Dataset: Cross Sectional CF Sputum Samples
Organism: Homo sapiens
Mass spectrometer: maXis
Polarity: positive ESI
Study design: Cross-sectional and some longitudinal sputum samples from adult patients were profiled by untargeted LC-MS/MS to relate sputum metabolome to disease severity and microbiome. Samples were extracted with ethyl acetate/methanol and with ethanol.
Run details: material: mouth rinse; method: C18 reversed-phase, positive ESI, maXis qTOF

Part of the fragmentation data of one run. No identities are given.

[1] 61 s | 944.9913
138.8911 : 55, 153.0714 : 81, 293.2074 : 65, 321.2432 : 73, 341.1609 : 73, 401.8497 : 59, 431.3927 : 56, 465.7855 : 44,
497.1482 : 85, 532.7626 : 56, 544.5690 : 33, 550.6211 : 49, 560.7900 : 37, 596.8322 : 35, 606.0805 : 40, 644.6677 : 57,
670.5117 : 45, 682.4344 : 52, 690.6484 : 67, 702.5531 : 41, 708.0172 : 32, 725.6605 : 43, 730.4290 : 32, 774.4014 : 45,
782.4490 : 35, 784.4354 : 60, 788.4548 : 37, 796.5413 : 33, 796.9733 : 31, 844.5163 : 67, 902.3119 : 45, 922.0041 : 55,
929.7041 : 41, 930.4073 : 49, 943.4225 : 53, 944.9832 : 100

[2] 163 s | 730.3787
127.0712 : 14, 128.9197 : 13, 147.0619 : 34, 155.0713 : 32, 157.0855 : 33, 157.1096 : 13, 186.0755 : 21, 187.0872 : 16,
195.1009 : 15, 197.0883 : 16, 198.1099 : 22, 226.1132 : 42, 227.1060 : 16, 230.0898 : 15, 244.1203 : 100, 245.1208 : 27,
252.1250 : 17, 285.1687 : 13, 313.1420 : 20, 331.1586 : 15, 371.6849 : 13, 409.2201 : 13, 423.7271 : 13, 428.7382 : 14,
429.2405 : 15, 465.2370 : 13, 471.2291 : 14, 473.7872 : 14, 475.1339 : 13, 508.9147 : 15, 520.5643 : 14, 559.6097 : 15,
568.9501 : 13, 670.8316 : 14, 689.8658 : 13, 690.2993 : 14

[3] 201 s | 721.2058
87.0794 : 10, 93.0854 : 12, 115.0707 : 13, 127.0752 : 10, 173.0806 : 10, 187.0789 : 10, 191.0700 : 11, 205.0914 : 10,
205.1285 : 10, 213.0578 : 29, 226.1143 : 9, 258.1002 : 11, 283.1310 : 13, 294.1146 : 18, 295.1218 : 13, 330.1116 : 12,
336.1674 : 10, 344.1529 : 12, 372.0932 : 100, 372.2375 : 12, 374.0884 : 14, 394.0769 : 12, 403.2498 : 10, 406.0691 : 10,
409.1675 : 10, 477.2419 : 9, 478.2412 : 13, 482.2491 : 10, 483.7783 : 9, 492.1656 : 9, 495.0054 : 11, 585.2530 : 10,
636.3417 : 11, 663.4324 : 10, 672.2736 : 11, 679.4001 : 9

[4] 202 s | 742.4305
89.0554 : 14, 127.0706 : 14, 133.0738 : 24, 136.0612 : 15, 137.0998 : 14, 177.1011 : 13, 183.1030 : 17, 183.1378 : 22,
211.1352 : 24, 212.1317 : 14, 213.1492 : 19, 263.1516 : 14, 303.0203 : 14, 310.2077 : 100, 311.2107 : 15, 353.2212 : 16,
373.0931 : 15, 380.2252 : 15, 394.0753 : 33, 395.0806 : 22, 404.2442 : 17, 423.2835 : 19, 425.2355 : 38, 426.2405 : 19,
450.2151 : 15, 462.5262 : 14, 464.7220 : 14, 466.2446 : 15, 524.2964 : 45, 525.3104 : 15, 528.3325 : 27, 547.2955 : 14,
582.2892 : 20, 582.7930 : 15, 655.3005 : 17, 740.4579 : 20

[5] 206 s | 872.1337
101.0539 : 18, 127.0679 : 16, 157.0775 : 18, 198.1139 : 21, 224.1249 : 18, 226.1109 : 59, 239.1577 : 20, 272.1704 : 21,
284.1422 : 15, 322.1348 : 17, 424.2222 : 18, 451.2241 : 17, 457.2191 : 15, 477.4982 : 23, 491.9100 : 25, 542.2849 : 14,
549.8148 : 21, 562.7411 : 15, 568.8171 : 16, 590.3234 : 15, 602.9724 : 18, 642.9330 : 22, 653.8210 : 16, 660.6450 : 19,
664.3494 : 20, 664.7645 : 15, 671.7636 : 17, 763.3833 : 20, 769.3540 : 24, 811.8981 : 17, 828.4362 : 17, 849.6837 : 18,
851.9450 : 16, 860.8981 : 16, 869.9156 : 15, 872.1273 : 100

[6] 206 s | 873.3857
111.0353 : 34, 141.0812 : 33, 157.0772 : 35, 226.1120 : 38, 337.1428 : 34, 347.6765 : 35, 354.1898 : 42, 424.2263 : 42,
436.8978 : 40, 438.1702 : 37, 448.7024 : 43, 492.7304 : 34, 542.0534 : 46, 550.7802 : 40, 565.2385 : 40, 584.6378 : 47,
598.1981 : 34, 630.7828 : 35, 671.3206 : 33, 699.9058 : 37, 731.7840 : 52, 754.1509 : 41, 765.3837 : 37, 786.0682 : 35,
794.8765 : 40, 828.7051 : 42, 843.1195 : 43, 843.3966 : 45, 845.6959 : 33, 851.7419 : 59, 860.2450 : 43, 861.8666 : 34,
861.9308 : 37, 868.3817 : 35, 870.6428 : 37, 873.3847 : 100

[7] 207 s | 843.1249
171.0986 : 21, 195.0977 : 23, 226.1078 : 26, 227.0966 : 20, 283.1713 : 23, 303.1555 : 22, 323.1775 : 23, 349.1385 : 27,
354.1713 : 22, 355.1820 : 22, 391.6697 : 23, 472.2608 : 22, 495.2356 : 20, 499.3983 : 23, 508.9235 : 27, 536.7624 : 22,
547.6076 : 20, 579.2811 : 20, 595.9636 : 36, 596.9686 : 22, 608.3441 : 22, 633.8070 : 22, 636.8384 : 32, 641.0392 : 21,
642.3721 : 24, 648.1910 : 20, 663.3199 : 20, 749.9750 : 25, 754.5604 : 21, 773.3568 : 23, 786.4193 : 21, 822.4564 : 23,
835.8795 : 25, 838.8478 : 21, 840.4088 : 20, 843.1229 : 100

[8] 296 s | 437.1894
112.0262 : 11, 132.9690 : 10, 153.0516 : 5, 164.9268 : 7, 167.0913 : 8, 196.9820 : 9, 204.1016 : 10, 212.9954 : 11,
218.0414 : 10, 221.0992 : 5, 234.1328 : 9, 244.0924 : 10, 244.1297 : 6, 251.0300 : 9, 277.0754 : 5, 280.9007 : 7,
283.0170 : 11, 289.0926 : 7, 297.2583 : 9, 303.1149 : 6, 304.7738 : 5, 312.8188 : 11, 337.0992 : 8, 363.0663 : 7,
375.9977 : 5, 437.1889 : 100

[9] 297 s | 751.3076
63.0283 : 7, 80.9333 : 10, 85.1108 : 9, 134.9909 : 7, 136.0668 : 10, 157.0870 : 7, 158.8937 : 8, 196.8564 : 10,
223.0961 : 9, 300.8922 : 6, 301.1613 : 9, 303.0790 : 7, 308.7570 : 9, 311.8878 : 9, 337.0964 : 8, 338.0688 : 10,
338.1748 : 8, 350.8637 : 8, 374.7228 : 7, 408.1263 : 10, 437.1889 : 100, 437.3087 : 7, 438.1969 : 26, 439.1949 : 7,
453.1639 : 9, 454.0064 : 7, 455.2017 : 8, 456.7935 : 7, 468.9827 : 8, 498.7449 : 7, 609.9968 : 7, 619.0444 : 7,
657.9031 : 8, 706.0452 : 7, 717.4262 : 7, 747.1296 : 7

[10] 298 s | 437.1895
54.0694 : 7, 100.0338 : 5, 115.0642 : 6, 119.0674 : 3, 121.0236 : 8, 135.0634 : 6, 160.0259 : 4, 208.0829 : 4,
219.1583 : 5, 221.0193 : 4, 248.2376 : 6, 275.0210 : 4, 289.1365 : 6, 303.1154 : 10, 304.1285 : 5, 307.1104 : 5,
320.9793 : 4, 327.2280 : 7, 331.9921 : 6, 345.9545 : 4, 355.2264 : 4, 388.0345 : 3, 397.7037 : 4, 397.8266 : 4,
399.8037 : 4, 419.1067 : 4, 429.3345 : 5, 435.2616 : 5, 437.1899 : 100

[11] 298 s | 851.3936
183.1028 : 8, 184.0593 : 9, 249.1813 : 5, 257.0629 : 6, 338.8623 : 5, 356.7605 : 5, 357.3428 : 5, 396.9350 : 4,
402.9380 : 7, 403.7245 : 5, 413.8854 : 5, 415.2089 : 6, 437.1908 : 100, 437.2629 : 9, 438.1921 : 18, 438.2505 : 11,
438.6732 : 5, 439.1983 : 24, 440.1962 : 6, 455.1931 : 5, 457.1462 : 5, 471.9103 : 5, 501.2296 : 6, 536.1492 : 5,
577.1818 : 7, 621.0094 : 5, 641.2346 : 5, 645.7832 : 5, 677.1576 : 7, 728.6243 : 6, 749.0215 : 5, 754.1171 : 6,
775.4191 : 5, 807.9851 : 6, 808.9880 : 6, 849.0162 : 5

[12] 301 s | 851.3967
120.0719 : 3, 135.0658 : 5, 184.0647 : 4, 188.1218 : 4, 190.0408 : 4, 233.1211 : 5, 240.1239 : 5, 262.0788 : 3,
265.7638 : 5, 283.1042 : 4, 285.0979 : 5, 299.8037 : 4, 316.9818 : 4, 319.2155 : 6, 331.2575 : 4, 386.7280 : 4,
392.7600 : 4, 426.6863 : 4, 432.6902 : 4, 437.1908 : 100, 438.1919 : 36, 439.1976 : 10, 440.2155 : 3, 440.5117 : 3,
564.3074 : 5, 580.4296 : 4, 588.2914 : 5, 619.0201 : 3, 645.6676 : 4, 684.7214 : 4, 699.3954 : 5, 718.8810 : 5,
732.0148 : 5, 808.0063 : 5, 808.9994 : 13, 814.7151 : 4

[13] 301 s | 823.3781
134.9896 : 11, 168.0282 : 9, 184.0577 : 11, 196.8454 : 7, 207.0062 : 10, 246.1406 : 7, 266.9805 : 11, 279.1876 : 8,
301.1304 : 7, 303.9728 : 9, 330.0501 : 9, 333.0255 : 9, 337.0901 : 10, 340.2510 : 8, 340.8269 : 7, 341.1977 : 7,
378.7205 : 7, 387.1894 : 8, 394.0020 : 7, 405.2122 : 7, 409.1650 : 13, 436.6732 : 11, 437.1902 : 100, 438.1970 : 28,
438.2777 : 9, 439.1947 : 7, 440.1939 : 7, 452.8595 : 8, 465.1765 : 7, 465.3223 : 8, 520.0560 : 7, 556.8193 : 8,
598.7375 : 9, 605.6696 : 7, 660.4657 : 7, 700.0369 : 7

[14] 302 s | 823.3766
168.0281 : 9, 194.9865 : 8, 231.0918 : 11, 235.1226 : 10, 249.1689 : 8, 275.1530 : 9, 306.2263 : 10, 323.2201 : 8,
327.1563 : 7, 335.6935 : 10, 358.7724 : 7, 366.1297 : 8, 369.2632 : 7, 381.0334 : 10, 394.7440 : 7, 409.1742 : 10,
409.3113 : 7, 432.0039 : 7, 434.2628 : 7, 437.1890 : 100, 437.2673 : 7, 438.1935 : 39, 455.0025 : 8, 470.8876 : 7,
482.9519 : 8, 492.9197 : 10, 504.0689 : 9, 509.9371 : 8, 518.8959 : 9, 527.9966 : 8, 635.9803 : 7, 645.0664 : 12,
694.9022 : 10, 722.9212 : 10, 764.3494 : 10, 776.7209 : 7

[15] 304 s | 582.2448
98.9570 : 13, 164.9193 : 7, 166.0881 : 7, 167.0760 : 9, 167.9612 : 6, 168.0617 : 12, 170.0443 : 9, 170.9893 : 9,
177.0763 : 9, 223.8719 : 11, 275.9484 : 6, 303.1064 : 8, 304.1235 : 10, 306.7519 : 11, 307.0758 : 6, 355.0769 : 8,
364.8187 : 11, 372.8514 : 8, 391.0245 : 9, 391.7009 : 6, 393.0122 : 5, 401.0332 : 9, 407.0550 : 10, 415.8252 : 7,
437.1095 : 6, 437.1885 : 100, 437.2583 : 11, 438.1971 : 31, 439.1776 : 9, 439.2081 : 13, 441.0543 : 6, 453.0626 : 8,
457.6610 : 6, 465.1551 : 8, 469.1768 : 8, 556.9412 : 9

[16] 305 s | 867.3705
437.1882 : 4, 453.1642 : 100, 454.1672 : 25, 454.2483 : 4, 455.1668 : 10

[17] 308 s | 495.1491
79.0536 : 7, 149.0422 : 4, 157.0945 : 7, 164.9142 : 4, 195.0338 : 6, 214.9118 : 5, 221.0372 : 4, 229.1467 : 5,
229.8997 : 4, 241.0507 : 5, 250.7971 : 5, 251.0491 : 7, 268.0893 : 4, 308.9808 : 4, 311.2473 : 5, 324.7373 : 4,
325.2391 : 4, 331.1308 : 6, 332.0105 : 5, 342.9552 : 4, 359.1793 : 5, 375.2081 : 5, 377.1359 : 4, 381.1966 : 4,
395.1629 : 4, 418.3098 : 10, 435.9050 : 6, 437.1876 : 100, 437.2466 : 6, 438.1075 : 4, 438.1932 : 19, 439.2028 : 4,
440.4950 : 4, 440.8831 : 5, 456.1737 : 5, 471.1682 : 5

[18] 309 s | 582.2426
134.9849 : 6, 149.0760 : 8, 150.9999 : 6, 164.8834 : 6, 167.0884 : 8, 176.0512 : 6, 199.9985 : 9, 209.0792 : 8,
221.0253 : 9, 247.9934 : 5, 253.8759 : 8, 257.0725 : 6, 261.9210 : 7, 267.0843 : 7, 273.1122 : 9, 278.2017 : 7,
298.0540 : 8, 303.1136 : 6, 321.3891 : 8, 337.1045 : 6, 338.0907 : 5, 338.8953 : 9, 356.3702 : 7, 366.9517 : 5,
402.3756 : 5, 411.1842 : 7, 437.1909 : 100, 437.2524 : 11, 438.2011 : 26, 439.1314 : 7, 439.1920 : 9, 439.7190 : 5,
441.7723 : 6, 456.2074 : 8, 464.1905 : 8, 509.0977 : 7

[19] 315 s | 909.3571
140.1380 : 6, 283.0162 : 7, 296.7239 : 5, 307.8600 : 5, 356.9521 : 5, 374.7229 : 6, 381.3827 : 7, 403.8965 : 7,
423.8328 : 6, 430.0888 : 5, 437.1894 : 100, 438.1974 : 35, 438.3445 : 8, 439.9818 : 6, 460.1989 : 5, 495.1555 : 11,
495.2793 : 6, 496.1576 : 6, 496.2664 : 7, 499.1624 : 6, 509.1338 : 7, 517.1765 : 6, 551.1014 : 6, 553.1053 : 5,
623.0126 : 6, 655.7125 : 6, 667.6730 : 7, 739.9474 : 6, 757.1228 : 7, 767.3364 : 6, 789.5713 : 7, 790.2641 : 6,
791.0187 : 6, 793.4974 : 6, 804.9563 : 6, 850.6680 : 7

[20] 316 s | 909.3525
80.9279 : 5, 82.9220 : 6, 85.0283 : 5, 188.1025 : 5, 239.0098 : 5, 299.9963 : 4, 325.1994 : 5, 326.1321 : 5,
328.1889 : 5, 340.1334 : 6, 346.9425 : 5, 374.7250 : 5, 387.0522 : 6, 436.8723 : 4, 437.0094 : 5, 437.1049 : 7,
437.1875 : 100, 437.7577 : 4, 438.1915 : 40, 439.1938 : 4, 439.2397 : 6, 440.1924 : 5, 442.2768 : 5, 464.9489 : 4,
475.0334 : 4, 490.1385 : 4, 491.1266 : 10, 491.9049 : 5, 495.1471 : 10, 497.1468 : 15, 498.1368 : 5, 550.7980 : 5,
665.0609 : 4, 717.2397 : 4, 836.8671 : 4, 852.3093 : 5

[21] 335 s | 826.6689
86.0768 : 14, 96.0748 : 15, 154.1681 : 15, 183.8734 : 23, 184.0629 : 100, 199.2180 : 16, 223.1202 : 21, 233.1214 : 16,
262.9649 : 19, 283.3119 : 16, 287.1023 : 16, 306.7697 : 13, 307.1911 : 19, 313.0128 : 15, 327.2287 : 16, 338.0767 : 16,
381.1892 : 19, 390.1841 : 14, 402.0774 : 17, 492.7042 : 17, 554.0370 : 17, 556.2196 : 20, 575.5030 : 15, 613.9763 : 21,
617.5873 : 15, 640.1842 : 14, 640.5665 : 21, 684.4933 : 20, 689.5214 : 14, 702.9703 : 18, 731.9296 : 19, 751.0374 : 13,
771.0647 : 18, 773.4401 : 14, 784.0912 : 13, 823.1525 : 16

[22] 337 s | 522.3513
61.9265 : 8, 86.0798 : 7, 93.0547 : 8, 104.0932 : 8, 109.0829 : 5, 112.0600 : 6, 124.9860 : 5, 134.9873 : 5,
140.8828 : 6, 146.9959 : 5, 163.1395 : 5, 165.9242 : 4, 166.1086 : 4, 174.2228 : 7, 184.0617 : 100, 185.0652 : 20,
185.0910 : 5, 186.9158 : 5, 198.8504 : 5, 247.2397 : 5, 249.0058 : 4, 252.9394 : 4, 254.8146 : 5, 265.0384 : 5,
295.1134 : 5, 339.2852 : 19, 340.2849 : 4, 346.7947 : 6, 352.2842 : 4, 353.2811 : 5, 384.8148 : 4, 419.1682 : 4,
419.2699 : 4, 438.2033 : 8, 469.2931 : 4, 507.1086 : 4

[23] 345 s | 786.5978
111.1002 : 10, 124.9949 : 9, 146.9669 : 6, 161.1245 : 10, 165.9140 : 9, 184.0614 : 100, 185.0704 : 16, 198.8560 : 7,
206.0063 : 9, 219.1673 : 7, 244.0864 : 7, 293.1598 : 7, 307.2919 : 10, 319.1161 : 6, 320.9725 : 8, 339.2809 : 31,
356.8322 : 8, 394.0336 : 7, 403.0262 : 6, 407.7894 : 6, 426.0952 : 8, 427.2244 : 6, 437.8039 : 6, 442.9267 : 6,
504.9845 : 7, 512.7558 : 7, 573.6536 : 8, 600.8895 : 7, 602.5914 : 6, 603.5396 : 7, 605.5471 : 18, 606.5417 : 8,
643.6096 : 10, 688.0807 : 7, 690.4083 : 6, 782.5771 : 9

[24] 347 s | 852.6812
98.9650 : 12, 132.9876 : 10, 140.0488 : 15, 155.0209 : 15, 184.0623 : 100, 185.0614 : 10, 186.0689 : 10, 233.0182 : 11,
286.9507 : 12, 325.2072 : 10, 335.1624 : 10, 337.0965 : 11, 358.8708 : 10, 364.7621 : 12, 366.1492 : 18, 414.7197 : 10,
438.1911 : 13, 439.2113 : 13, 441.9026 : 11, 463.9130 : 10, 501.0926 : 10, 502.0141 : 12, 565.1253 : 10, 567.8317 : 10,
570.8342 : 13, 576.5049 : 10, 611.3290 : 15, 666.1288 : 10, 670.6360 : 11, 697.1478 : 11, 735.2570 : 11, 773.0144 : 14,
796.6096 : 12, 808.0072 : 19, 817.7147 : 10, 849.6376 : 10

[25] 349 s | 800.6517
111.0312 : 10, 168.0954 : 12, 176.0489 : 9, 184.0613 : 100, 184.9722 : 10, 185.0236 : 11, 185.0696 : 18, 194.9992 : 13,
205.0318 : 8, 219.1671 : 31, 220.1694 : 10, 226.9434 : 8, 232.8301 : 8, 264.2527 : 8, 325.7451 : 10, 325.8958 : 7,
337.0905 : 8, 363.2829 : 8, 366.7125 : 9, 403.0905 : 9, 419.1726 : 7, 421.2305 : 12, 422.2348 : 8, 428.1581 : 8,
432.8892 : 8, 436.7983 : 9, 448.9217 : 9, 450.8106 : 8, 551.6158 : 11, 605.6555 : 8, 623.6290 : 8, 652.4750 : 8,
677.1951 : 8, 681.9887 : 10, 737.5389 : 8, 767.0183 : 11

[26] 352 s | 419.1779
110.0423 : 11, 120.0914 : 8, 128.9714 : 12, 132.9713 : 9, 133.0882 : 10, 134.9918 : 9, 165.0392 : 12, 175.0240 : 6,
206.8545 : 11, 282.7295 : 5, 285.1049 : 22, 285.3562 : 5, 285.7291 : 4, 286.1056 : 8, 298.9299 : 8, 301.0578 : 8,
305.0480 : 8, 309.9983 : 9, 361.1446 : 6, 362.1616 : 10, 373.1429 : 7, 376.2059 : 11, 395.2061 : 10, 419.1790 : 100

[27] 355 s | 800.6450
117.9442 : 16, 134.9873 : 15, 169.8966 : 18, 184.0623 : 100, 185.0618 : 29, 186.0578 : 15, 187.0680 : 18, 194.0078 : 17,
194.9893 : 12, 195.9928 : 19, 219.1646 : 38, 220.1721 : 17, 270.2125 : 16, 278.9052 : 16, 318.1862 : 11, 337.0864 : 16,
347.1575 : 17, 352.9000 : 13, 372.1607 : 14, 396.0526 : 13, 396.9630 : 12, 455.0662 : 15, 459.2401 : 15, 462.7914 : 18,
531.0891 : 12, 534.3835 : 17, 535.0593 : 12, 549.4882 : 16, 597.0848 : 15, 598.9758 : 12, 604.8968 : 15, 652.8806 : 17,
655.5703 : 13, 668.3566 : 13, 675.1318 : 13, 797.5908 : 18

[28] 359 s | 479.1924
85.0797 : 25, 109.0808 : 27, 116.9530 : 26, 116.9961 : 44, 127.0005 : 62, 132.9668 : 23, 147.0055 : 23, 149.0082 : 28,
155.0208 : 34, 174.0025 : 23, 179.0368 : 27, 188.9626 : 55, 193.1835 : 24, 195.0254 : 23, 216.0762 : 25, 218.2706 : 28,
231.2702 : 33, 273.0243 : 27, 275.0311 : 28, 294.9187 : 23, 310.2961 : 25, 324.0105 : 26, 329.2032 : 27, 329.3390 : 24,
341.2989 : 100, 359.1491 : 25, 361.1713 : 26, 389.9835 : 23, 397.3949 : 23, 434.2573 : 95, 435.2582 : 63, 436.2656 : 32,
448.2785 : 33, 449.2787 : 44, 451.2914 : 35, 462.3083 : 24

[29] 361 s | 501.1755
111.0646 : 8, 143.0765 : 9, 148.9846 : 28, 160.9631 : 8, 164.9168 : 6, 165.0209 : 19, 175.0189 : 9, 183.0224 : 8,
220.9339 : 9, 227.1230 : 7, 228.1548 : 9, 231.1071 : 8, 249.0404 : 21, 257.0920 : 9, 258.1003 : 11, 272.1508 : 10,
313.1287 : 7, 331.1202 : 8, 331.2179 : 8, 341.3154 : 11, 342.0504 : 6, 353.1785 : 8, 355.1820 : 7, 365.0012 : 8,
375.1891 : 9, 394.2706 : 8, 413.3240 : 11, 419.2457 : 12, 443.2533 : 7, 445.3106 : 10, 446.2970 : 9, 461.2642 : 14,
497.0821 : 6, 498.2351 : 10, 499.3584 : 9, 501.1747 : 100

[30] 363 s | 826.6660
124.9829 : 6, 134.9888 : 4, 140.0558 : 7, 146.0574 : 6, 147.9665 : 7, 165.0368 : 7, 184.0618 : 100, 185.0619 : 13,
207.9828 : 7, 225.0992 : 6, 245.1187 : 7, 250.0674 : 5, 254.8242 : 5, 261.0918 : 5, 270.9713 : 7, 271.9081 : 7,
337.2691 : 7, 354.1449 : 5, 367.1235 : 5, 410.9630 : 6, 419.1661 : 6, 432.6862 : 5, 487.7039 : 6, 489.1713 : 5,
501.1946 : 5, 518.1810 : 6, 519.6845 : 6, 552.4702 : 5, 564.4636 : 5, 584.9838 : 4, 630.3633 : 4, 678.2556 : 4,
709.0124 : 5, 822.5390 : 6, 822.6216 : 7, 826.6544 : 17

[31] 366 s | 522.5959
104.0931 : 12, 109.0331 : 14, 117.0734 : 9, 124.9837 : 9, 150.9657 : 11, 176.0513 : 12, 184.0628 : 39, 188.9707 : 10,
217.0299 : 10, 233.0664 : 12, 239.0683 : 9, 239.9298 : 11, 242.2763 : 11, 259.8948 : 11, 271.3116 : 10, 275.0409 : 10,
293.0474 : 15, 302.1385 : 10, 302.8957 : 11, 308.8060 : 10, 320.7124 : 9, 341.2955 : 18, 361.1410 : 9, 400.0663 : 14,
403.1298 : 10, 405.1480 : 9, 405.2240 : 11, 406.1650 : 11, 419.9702 : 11, 447.2883 : 10, 463.0692 : 11, 481.0796 : 11,
502.3164 : 11, 519.3794 : 14, 520.9220 : 9, 522.5925 : 100

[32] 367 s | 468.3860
85.0815 : 4, 89.0396 : 13, 90.0413 : 6, 98.9015 : 4, 123.0619 : 6, 133.0696 : 26, 134.0753 : 14, 148.9281 : 6,
176.0566 : 6, 181.2140 : 5, 190.1148 : 5, 194.9199 : 5, 195.1114 : 15, 196.1236 : 5, 198.0130 : 5, 199.8074 : 6,
210.0376 : 5, 216.9215 : 5, 233.0876 : 7, 270.3212 : 5, 280.9007 : 5, 283.1678 : 20, 284.1859 : 7, 285.1721 : 5,
291.2261 : 6, 294.3090 : 9, 320.1679 : 6, 349.9521 : 7, 350.2050 : 5, 365.1870 : 6, 368.3850 : 5, 401.7340 : 7,
455.4181 : 6, 465.8969 : 6, 466.5301 : 100, 466.7848 : 4

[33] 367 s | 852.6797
104.0931 : 5, 111.1023 : 4, 146.9777 : 6, 150.1582 : 5, 183.9378 : 5, 184.0622 : 100, 185.0671 : 11, 186.0659 : 6,
242.0561 : 6, 279.9553 : 4, 311.8738 : 6, 321.2360 : 4, 341.2159 : 4, 376.3140 : 5, 386.8920 : 4, 390.1718 : 5,
409.0466 : 5, 455.9146 : 4, 476.5643 : 4, 483.3058 : 5, 515.2073 : 4, 544.6199 : 4, 588.5515 : 4, 591.5357 : 4,
593.3018 : 5, 600.5043 : 4, 600.8259 : 5, 617.0529 : 4, 633.6613 : 5, 643.6217 : 8, 766.5409 : 5, 783.5781 : 5,
797.6355 : 6, 849.6530 : 5, 850.6713 : 6, 852.6816 : 15

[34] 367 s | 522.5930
127.9821 : 8, 145.0905 : 11, 159.0667 : 9, 179.9823 : 9, 182.9765 : 10, 183.0949 : 7, 184.0654 : 7, 203.0522 : 7,
222.2328 : 8, 236.1632 : 7, 237.1021 : 9, 241.1971 : 9, 242.8981 : 10, 258.8031 : 8, 270.3040 : 6, 271.0922 : 9,
290.7445 : 4, 293.1664 : 7, 300.9372 : 5, 327.2462 : 14, 336.1198 : 10, 343.9830 : 8, 346.2579 : 8, 347.2204 : 6,
349.3722 : 12, 367.1346 : 9, 377.2130 : 7, 379.1382 : 6, 404.9679 : 7, 415.2131 : 10, 422.3894 : 8, 463.1334 : 9,
479.0882 : 8, 482.7116 : 8, 519.3760 : 6, 522.5939 : 100

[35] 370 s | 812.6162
122.1110 : 6, 124.9816 : 5, 146.9701 : 6, 166.1087 : 5, 184.0619 : 100, 207.9857 : 14, 227.1709 : 5, 254.0093 : 7,
256.0761 : 5, 266.8572 : 7, 270.0003 : 5, 323.3562 : 5, 337.2826 : 5, 338.2696 : 5, 339.2826 : 12, 341.2860 : 6,
363.1804 : 6, 374.2655 : 5, 382.7509 : 5, 389.2460 : 5, 406.8948 : 5, 459.7177 : 5, 473.8130 : 5, 548.3940 : 5,
549.8754 : 5, 587.9108 : 6, 625.5182 : 5, 627.5273 : 6, 630.6111 : 8, 699.0751 : 5, 749.5103 : 7, 750.5133 : 9,
790.5612 : 5, 808.5940 : 6, 809.6452 : 6, 812.6085 : 13

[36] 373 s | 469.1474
85.0815 : 9, 89.0413 : 7, 112.0957 : 9, 119.0696 : 15, 133.0727 : 12, 135.0635 : 9, 148.1212 : 8, 149.0106 : 9,
151.0781 : 9, 169.0631 : 9, 176.0539 : 8, 177.1054 : 9, 209.8447 : 9, 214.2507 : 8, 241.1106 : 9, 241.2032 : 10,
242.2709 : 13, 243.2794 : 9, 259.0073 : 14, 264.1231 : 8, 270.3097 : 10, 272.7477 : 10, 274.7179 : 8, 278.1288 : 9,
298.2979 : 8, 322.3022 : 10, 325.2605 : 9, 331.2176 : 9, 383.0618 : 7, 435.3116 : 7, 449.1653 : 9, 453.4391 : 8,
466.0385 : 9, 466.5300 : 100, 467.5363 : 62, 469.1469 : 14

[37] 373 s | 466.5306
97.0849 : 5, 116.9927 : 7, 133.0710 : 4, 147.0993 : 8, 148.1043 : 3, 159.0692 : 4, 168.9985 : 3, 179.0234 : 4,
213.0406 : 4, 215.1437 : 4, 223.0412 : 5, 223.0694 : 3, 234.0295 : 3, 242.1892 : 3, 243.2801 : 3, 254.0471 : 4,
258.9976 : 7, 271.2166 : 4, 279.1112 : 5, 280.1150 : 7, 283.1741 : 3, 295.3114 : 3, 312.3269 : 4, 319.8444 : 3,
335.0364 : 5, 347.2130 : 3, 356.1264 : 3, 370.8846 : 4, 372.0839 : 3, 391.1063 : 6, 398.1600 : 3, 403.9325 : 3,
447.1733 : 11, 448.1660 : 3, 458.3586 : 3, 466.5290 : 100

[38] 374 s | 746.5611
53.0203 : 12, 95.0640 : 8, 117.0758 : 11, 120.9515 : 10, 124.9829 : 14, 133.0720 : 48, 134.0810 : 9, 134.9873 : 19,
136.0891 : 11, 140.0534 : 14, 162.0393 : 13, 166.0523 : 12, 177.1005 : 50, 178.1017 : 10, 182.0983 : 8, 183.1945 : 13,
184.0621 : 100, 185.0678 : 10, 199.1224 : 8, 221.1275 : 19, 254.0441 : 13, 260.9408 : 12, 264.8410 : 10, 265.2423 : 10,
297.2311 : 12, 308.2858 : 10, 330.0140 : 9, 405.1521 : 8, 473.3023 : 11, 548.3373 : 14, 604.5497 : 10, 605.2049 : 9,
605.5588 : 11, 703.4546 : 9, 705.4701 : 13, 746.5587 : 21

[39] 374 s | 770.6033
86.0785 : 10, 124.9816 : 7, 138.8911 : 8, 183.9568 : 10, 184.0629 : 100, 184.8990 : 6, 185.0667 : 7, 196.8566 : 9,
198.8476 : 9, 200.8486 : 6, 206.8775 : 7, 211.0416 : 8, 226.9432 : 6, 248.9933 : 7, 270.9614 : 6, 279.8723 : 6,
329.0938 : 6, 334.9619 : 8, 339.2946 : 8, 362.2564 : 6, 436.3160 : 6, 441.1336 : 6, 462.7230 : 6, 477.2287 : 8,
515.1895 : 7, 552.5822 : 6, 579.5392 : 6, 581.1531 : 6, 589.5408 : 7, 600.5071 : 8, 627.5095 : 6, 627.5762 : 6,
767.4855 : 8, 768.4340 : 6, 768.5903 : 7, 770.5930 : 10

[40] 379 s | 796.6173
86.0804 : 7, 134.9873 : 9, 140.1734 : 8, 168.0205 : 6, 179.8011 : 9, 183.9433 : 6, 184.0609 : 100, 184.0895 : 8,
185.0673 : 7, 194.9904 : 12, 195.1338 : 9, 206.0006 : 6, 219.1629 : 17, 231.0013 : 6, 291.9188 : 8, 306.2439 : 7,
337.0902 : 7, 337.3092 : 6, 339.2946 : 7, 340.2951 : 6, 341.2936 : 8, 388.1328 : 7, 425.2504 : 8, 459.0528 : 6,
467.8215 : 6, 472.9305 : 7, 480.5524 : 6, 521.3988 : 6, 524.7815 : 6, 587.5299 : 11, 605.5496 : 13, 606.5660 : 13,
613.5867 : 8, 737.5356 : 9, 741.0461 : 7, 793.5971 : 7
